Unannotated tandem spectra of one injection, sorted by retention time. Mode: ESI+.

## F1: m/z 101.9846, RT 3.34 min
56.9655: 100; 70.0131: 12; 79.0184: 48; 88.0235: 24

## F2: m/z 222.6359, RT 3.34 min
72.0813: 34; 158.9696: 6; 174.9848: 4; 176.9804: 100; 181.9857: 7; 193.1224: 2; 194.9910: 14; 199.9964: 70; 211.1279: 3; 212.0955: 4

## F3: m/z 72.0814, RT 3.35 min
53.0393: 2; 55.0186: 1; 55.0549: 53; 56.0502: 2; 57.0580: 18; 72.0813: 100

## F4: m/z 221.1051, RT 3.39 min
84.9600: 2; 90.9770: 34; 156.9742: 13; 174.9848: 100; 179.9899: 8; 198.0008: 43

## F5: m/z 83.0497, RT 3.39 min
53.0393: 11; 55.0550: 100; 71.0299: 6

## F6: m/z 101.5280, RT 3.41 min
56.9655: 100; 70.0131: 17; 79.0184: 53; 88.0236: 17

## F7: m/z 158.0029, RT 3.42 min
56.9655: 4; 78.9976: 25; 97.0079: 67; 106.9922: 57; 120.0238: 5; 125.0026: 100; 130.0080: 7; 148.0185: 11; 158.0027: 4

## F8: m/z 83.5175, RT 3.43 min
53.0394: 4; 55.0550: 100; 56.0502: 27; 57.0706: 18; 77.0772: 4

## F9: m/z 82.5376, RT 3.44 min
53.0393: 8; 55.0550: 100; 56.9655: 11; 67.0423: 2; 71.0295: 15; 80.0351: 2

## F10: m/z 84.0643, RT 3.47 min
55.0549: 4; 56.0502: 100; 57.0706: 99; 67.0548: 3

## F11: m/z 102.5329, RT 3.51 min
56.9655: 100; 70.0131: 14; 79.0184: 41; 88.0235: 20

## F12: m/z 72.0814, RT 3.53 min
53.0393: 2; 55.0550: 54; 56.0502: 2; 57.0580: 16; 72.0814: 100

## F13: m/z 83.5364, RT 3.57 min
55.0548: 21; 56.0502: 100; 71.5707: 22; 73.7479: 11

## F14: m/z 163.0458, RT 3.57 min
56.9656: 3; 80.9455: 20; 84.9601: 7; 98.9559: 6; 105.0337: 4; 116.9664: 33; 122.0194: 7; 138.0344: 7; 139.9821: 58; 140.0297: 100; 163.0456: 48

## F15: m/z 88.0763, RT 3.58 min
60.0451: 6; 70.0657: 34; 71.0134: 10; 71.0494: 2; 88.0761: 100

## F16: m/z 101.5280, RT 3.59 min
56.9655: 100; 70.0131: 18; 79.0183: 53; 88.0235: 16

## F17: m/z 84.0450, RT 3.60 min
56.0502: 19; 57.0706: 3; 60.9583: 1; 63.8995: 1; 67.0550: 1; 84.0449: 100

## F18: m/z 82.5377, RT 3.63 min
55.0550: 87; 56.9654: 91; 71.0296: 100; 73.9598: 11; 80.9730: 12

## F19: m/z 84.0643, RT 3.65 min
56.0502: 100; 57.0705: 6; 60.9583: 4; 71.0264: 6; 71.0301: 7

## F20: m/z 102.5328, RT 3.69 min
56.9655: 100; 70.0131: 12; 79.0184: 44; 88.0235: 22

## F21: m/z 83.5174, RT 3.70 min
53.2057: 13; 55.0548: 23; 56.0502: 100; 59.8022: 15; 66.1298: 15; 70.5820: 14

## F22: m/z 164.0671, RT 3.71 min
56.9655: 9; 82.0141: 17; 100.0247: 100; 107.0496: 3; 116.9663: 3; 117.9661: 4; 118.0350: 21; 120.1021: 3; 123.0402: 16; 139.9823: 3; 140.0299: 3; 140.9817: 13; 141.0248: 46; 141.0515: 3

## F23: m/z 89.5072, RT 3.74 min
61.0291: 100; 70.0658: 3; 72.0448: 5; 72.0813: 78

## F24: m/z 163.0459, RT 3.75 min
56.9655: 3; 80.9455: 18; 84.9600: 6; 98.9560: 6; 105.0336: 3; 116.9663: 30; 122.0193: 8; 138.0341: 7; 139.9822: 50; 140.0298: 100; 163.0458: 50

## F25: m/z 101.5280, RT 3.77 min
56.9655: 100; 70.0131: 18; 79.0183: 53; 88.0235: 17

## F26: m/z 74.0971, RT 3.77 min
56.0502: 33; 57.0343: 18; 57.0706: 2; 74.0969: 100

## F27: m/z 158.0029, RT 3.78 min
56.9655: 4; 60.9872: 3; 70.9563: 2; 78.9975: 23; 97.0079: 71; 106.9922: 59; 112.1123: 2; 120.0236: 4; 125.0025: 100; 130.0079: 9; 148.0184: 8; 158.0025: 3

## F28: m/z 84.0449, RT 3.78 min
56.0502: 23; 57.0706: 1; 60.9582: 1; 67.0546: 1; 84.0449: 100

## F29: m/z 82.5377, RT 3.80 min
52.9686: 13; 55.0549: 60; 56.9654: 100; 56.9679: 13; 71.0296: 66; 80.0353: 17

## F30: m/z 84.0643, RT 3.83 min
56.0502: 100; 57.0705: 4

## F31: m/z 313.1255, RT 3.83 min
66.9188: 1; 73.0384: 1; 84.9601: 14; 91.0546: 6; 174.8992: 3; 192.9107: 7; 209.0784: 23; 213.0722: 10; 248.9003: 8; 260.9321: 2; 261.9329: 6; 266.9096: 2; 271.9171: 2; 288.9285: 5; 289.1844: 1; 289.9274: 13; 307.9415: 2; 313.1256: 100

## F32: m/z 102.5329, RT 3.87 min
56.9655: 100; 70.0131: 11; 79.0183: 36; 88.0235: 22

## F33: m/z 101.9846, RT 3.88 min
56.9655: 100; 70.0132: 12; 79.0184: 50; 88.0236: 23

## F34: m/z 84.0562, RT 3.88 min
56.0502: 99; 56.9516: 2; 57.0705: 4; 70.9373: 6; 84.0559: 100

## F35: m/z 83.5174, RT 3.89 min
55.0551: 15; 56.0503: 100; 71.3006: 20; 71.3039: 15

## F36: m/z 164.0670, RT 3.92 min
82.0143: 16; 100.0246: 100; 102.0917: 2; 116.9666: 2; 117.9664: 3; 118.0350: 26; 120.1017: 3; 123.0406: 15; 136.0757: 2; 140.0300: 9; 140.9828: 9; 141.0245: 33

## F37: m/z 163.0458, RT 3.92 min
80.9455: 16; 84.9602: 7; 98.9558: 4; 105.0337: 3; 116.9664: 25; 122.0192: 7; 138.0339: 7; 139.9821: 48; 140.0297: 100; 163.0456: 48

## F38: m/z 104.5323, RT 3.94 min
58.0659: 8; 60.0815: 8; 60.9584: 100; 71.0428: 3; 72.0096: 6; 81.0148: 43; 90.0199: 18; 97.0078: 10

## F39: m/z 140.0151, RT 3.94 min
56.9655: 25; 74.0970: 100; 80.9458: 3; 114.0891: 9; 116.9654: 12; 116.9731: 3

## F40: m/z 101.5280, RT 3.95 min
56.9655: 100; 70.0131: 17; 79.0183: 51; 88.0235: 17

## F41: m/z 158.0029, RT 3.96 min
56.9655: 6; 78.9975: 25; 97.0079: 61; 106.9921: 58; 112.0756: 2; 112.1123: 3; 120.0235: 5; 125.0025: 100; 130.0079: 10; 148.0182: 10; 158.0031: 2

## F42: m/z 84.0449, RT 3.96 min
56.0502: 22; 70.0303: 1; 84.0449: 100

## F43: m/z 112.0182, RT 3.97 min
56.9656: 63; 61.0403: 36; 68.0081: 45; 70.9424: 8; 73.0312: 5; 77.0133: 95; 84.0810: 6; 86.0185: 43; 89.0023: 100; 89.0225: 6; 97.0193: 5; 98.0074: 66

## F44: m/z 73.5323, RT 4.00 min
56.0502: 100; 57.0341: 16; 66.8101: 7; 71.2745: 14

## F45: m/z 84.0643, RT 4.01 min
56.0502: 100; 66.9900: 3

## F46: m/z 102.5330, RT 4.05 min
56.9655: 100; 70.0130: 10; 79.0184: 39; 88.0235: 19

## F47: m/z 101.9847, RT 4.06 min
56.9655: 100; 70.0131: 12; 79.0184: 54; 88.0235: 23

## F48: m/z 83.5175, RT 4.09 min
55.3554: 19; 56.0502: 100; 71.5519: 39; 77.3493: 22

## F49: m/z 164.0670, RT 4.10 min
56.9656: 3; 82.0143: 18; 91.0548: 2; 100.0247: 100; 116.9668: 3; 117.9660: 3; 118.0352: 22; 123.0404: 18; 140.0299: 6; 140.9818: 7; 141.0249: 36; 141.0504: 7; 164.0693: 3

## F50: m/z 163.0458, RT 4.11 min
80.9456: 14; 84.9600: 6; 97.0076: 3; 98.9558: 5; 105.0337: 3; 116.9663: 21; 117.0697: 3; 122.0193: 8; 138.0343: 8; 139.9820: 40; 140.0297: 100; 145.0648: 4; 163.0457: 50

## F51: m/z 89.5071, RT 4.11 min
61.0291: 61; 70.0657: 6; 72.0451: 14; 72.0813: 100

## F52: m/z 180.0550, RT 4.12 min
54.0345: 7; 56.9655: 100; 97.9916: 28; 103.0066: 3; 116.0019: 15; 139.0176: 3; 156.9741: 2; 159.9917: 2; 174.9847: 20

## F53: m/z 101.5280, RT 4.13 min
56.9655: 100; 70.0131: 17; 79.0184: 53; 88.0235: 17

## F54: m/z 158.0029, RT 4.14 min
56.9656: 5; 70.9566: 3; 78.9976: 25; 97.0079: 70; 106.9922: 58; 120.0234: 6; 125.0025: 100; 130.0077: 10; 148.0183: 11

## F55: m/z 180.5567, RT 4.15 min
54.0345: 17; 56.9655: 100; 82.0656: 3; 84.9602: 2; 84.9965: 2; 85.0184: 3; 94.0235: 3; 97.9916: 28; 98.0239: 2; 103.0069: 7; 111.9687: 5; 116.0021: 12; 121.0173: 3; 139.0178: 3; 159.9914: 5; 170.0125: 5; 178.0022: 3

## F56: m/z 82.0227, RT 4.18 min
54.0345: 3; 56.9655: 100; 58.5052: 6; 67.5104: 14; 76.5157: 10; 79.0184: 3

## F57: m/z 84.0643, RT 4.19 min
55.0178: 3; 56.0502: 100; 57.0704: 3

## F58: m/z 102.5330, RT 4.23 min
56.9655: 100; 70.0131: 11; 70.9037: 2; 79.0184: 41; 88.0235: 22

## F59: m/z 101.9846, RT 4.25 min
56.9655: 100; 70.0132: 12; 79.0184: 56; 88.0236: 20

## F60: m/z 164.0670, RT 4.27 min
54.0345: 2; 56.9654: 4; 82.0143: 15; 100.0247: 100; 102.0917: 2; 116.9658: 2; 118.0351: 23; 120.1017: 3; 123.0403: 17; 139.9819: 2; 140.0293: 8; 140.9823: 8; 141.0248: 37; 141.0500: 3

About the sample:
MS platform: Q Exactive Plus
Study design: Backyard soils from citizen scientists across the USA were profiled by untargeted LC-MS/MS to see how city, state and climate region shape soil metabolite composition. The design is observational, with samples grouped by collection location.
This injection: method: C18 reverse phase, positive mode, Q Exactive Plus; state: OK; setting: city: Oklahoma City; material: backyard soil; extract: methanol/dichloromethane/ethyl acetate/acetonitrile 1:1:1:1
Study: Universtiy of Oklahoma USA soils 2019
